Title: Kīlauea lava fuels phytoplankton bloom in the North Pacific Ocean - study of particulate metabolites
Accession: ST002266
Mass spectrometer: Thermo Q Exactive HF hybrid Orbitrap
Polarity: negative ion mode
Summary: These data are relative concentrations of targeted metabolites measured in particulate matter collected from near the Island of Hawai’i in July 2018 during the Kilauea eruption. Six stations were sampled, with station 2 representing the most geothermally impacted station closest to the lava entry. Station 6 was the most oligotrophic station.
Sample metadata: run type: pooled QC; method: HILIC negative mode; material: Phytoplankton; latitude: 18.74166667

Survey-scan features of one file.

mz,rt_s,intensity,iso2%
114.019,5,3.6e5,-
113.023,5,1.7e5,-
94.994,5,1.7e5,-
68.995,5,1.5e5,-
100.925,7,3.4e5,-
152.046,8,3.2e5,-
101.023,8,2.8e5,-
97.930,8,2.4e5,-
112.985,8,2.4e5,-
89.023,8,1.5e5,-
165.041,8,1.3e5,-
122.024,8,1.3e5,-
180.842,9,3.1e5,-
74.024,9,1.9e5,-
227.828,9,1.7e5,-
158.892,9,1.4e5,-
292.837,10,3.1e5,-
336.328,10,1.7e5,-
148.112,10,1.7e5,-
138.910,10,1.4e5,-
233.155,10,1.4e5,-
283.629,10,1.2e5,-
135.035,10,9.2e4,-
92.049,10,2.8e5,-
256.846,10,1.6e5,-
427.942,10,1.6e5,-
165.019,10,1.3e5,-
328.017,11,2.4e5,-
340.797,11,2.0e5,-
400.763,11,1.8e5,-
61.027,11,1.8e5,-
212.872,11,1.6e5,-
227.822,12,1.5e5,-
61.009,12,1.1e5,-
338.796,13,1.7e5,-
176.895,14,9.5e4,-
88.987,15,5.0e4,-
60.966,16,2.2e5,-
85.998,16,9.9e4,-
61.003,17,1.9e5,-
60.957,18,2.1e5,-
281.249,19,9.4e4,-
60.947,20,2.2e5,-
250.145,20,1.6e5,-
192.911,21,2.2e5,-
89.023,22,8.4e4,-
114.019,22,7.5e4,-
305.973,22,6.7e4,-
91.029,24,2.8e5,-
66.009,24,1.8e5,-
132.056,24,1.7e5,-
68.013,24,8.0e4,-
61.036,25,1.8e5,-
117.091,25,1.2e5,-
273.884,25,1.1e5,-
158.911,25,9.2e4,-
256.086,25,7.4e4,-
61.004,26,1.9e5,-
100.003,26,7.7e4,-
325.185,26,7.4e4,-
227.816,27,1.2e5,-
79.956,27,7.2e4,-
249.970,28,2.2e5,-
238.870,28,2.1e5,-
60.975,28,1.1e5,-
60.979,28,9.7e4,-
105.935,28,8.2e4,-
161.893,29,5.6e4,-
61.010,30,9.8e4,-
236.871,31,1.5e5,-
176.843,31,6.6e4,-
256.236,32,3.5e5,-
152.035,33,6.8e4,-
240.871,34,3.2e5,-
61.027,34,2.1e5,-
280.265,34,1.2e5,-
61.010,34,1.2e5,-
211.282,34,9.1e4,-
212.873,34,7.8e4,-
156.996,36,9.9e4,-
237.871,37,2.3e5,-
196.903,37,1.3e5,-
107.035,37,5.9e4,-
176.895,38,8.7e4,-
129.091,38,8.6e4,-
102.055,42,1.2e5,-
355.099,42,8.5e4,-
164.895,42,5.8e4,-
60.967,43,3.0e5,-
239.871,43,1.7e5,-
234.872,43,2.1e5,-
284.268,44,3.1e5,-
60.947,44,1.8e5,-
118.932,44,7.0e4,-
212.872,45,6.6e4,-
176.895,47,7.6e4,-
159.893,47,7.5e4,-
60.974,48,1.2e5,-
137.035,49,5.4e4,-
265.148,50,9.1e4,-
227.801,53,1.4e5,-
160.892,53,8.5e4,-
84.008,54,1.1e5,-
101.023,54,9.2e4,-
61.009,54,8.5e4,-
158.911,54,7.3e4,-
115.003,54,6.3e4,-
125.899,55,7.5e4,-
91.029,56,1.1e5,-
156.894,56,7.9e4,-
222.970,56,6.2e4,-
83.024,57,3.2e5,-
61.036,57,1.6e5,-
60.975,57,1.1e5,-
235.954,57,7.4e4,-
107.035,58,2.0e5,-
211.282,58,8.3e4,-
428.837,58,8.2e4,-
212.872,58,8.4e4,-
366.036,58,7.8e4,-
473.284,59,9.7e4,-
164.035,59,8.2e4,-
129.091,59,8.0e4,-
426.840,59,7.9e4,-
112.998,60,8.9e4,-
242.873,62,1.4e5,-
77.968,62,1.3e5,-
173.957,62,9.8e4,-
338.910,63,8.3e4,-
256.086,64,1.2e5,-
61.001,65,3.4e5,-
60.967,65,2.1e5,-
115.003,65,7.2e4,-
206.163,66,8.9e4,-
239.107,66,5.6e4,-
273.076,66,5.3e4,-
239.113,66,4.7e4,-
61.005,68,8.7e4,-
61.010,69,1.2e5,-
235.954,69,8.5e4,-
89.023,70,9.1e4,-
115.039,70,8.8e4,-
232.925,70,7.9e4,-
60.957,71,2.0e5,-
158.911,71,8.5e4,-
60.967,72,3.5e5,-
109.040,72,2.1e5,-
233.155,73,1.1e5,-
60.947,74,1.7e5,-
61.009,74,1.1e5,-
164.035,74,9.3e4,-
60.974,74,9.0e4,-
151.039,74,7.8e4,-
61.115,75,3.2e5,-
265.149,75,5.8e4,-
60.869,76,3.1e5,-
227.793,76,1.4e5,-
160.911,77,5.8e4,-
117.018,77,5.2e4,-
60.967,78,1.9e5,-
152.035,78,8.7e4,-
78.966,78,8.2e4,-
137.027,79,5.9e4,-
167.053,79,5.0e4,-
61.027,80,2.2e5,-
109.040,80,1.2e5,-
60.871,81,3.2e5,-
125.899,81,7.3e4,-
226.108,81,6.0e4,-
278.156,84,1.9e5,-
277.148,84,1.4e5,-
238.109,84,9.3e4,-
96.984,84,6.2e4,-
194.940,85,1.0e5,-
164.035,85,9.2e4,-
146.024,85,7.8e4,-
264.141,86,3.2e5,-
60.967,86,2.2e5,-
60.974,86,1.0e5,-
77.968,86,9.7e4,-
212.017,86,5.4e4,-
115.039,87,7.0e4,-
199.054,87,1.2e5,-
60.974,87,1.0e5,-
563.129,88,1.4e5,-
565.126,88,1.1e5,-
765.484,88,1.1e5,-
60.967,89,2.8e5,-
399.032,89,2.7e5,-
317.140,89,2.6e5,-
60.957,89,1.8e5,-
265.149,89,1.5e5,-
401.029,89,1.2e5,-
311.169,90,9.4e4,-
101.023,90,6.7e4,-
223.101,91,1.3e5,-
208.077,91,8.9e4,-
226.007,92,2.0e5,-
60.978,92,9.6e4,-
227.006,93,1.7e5,-
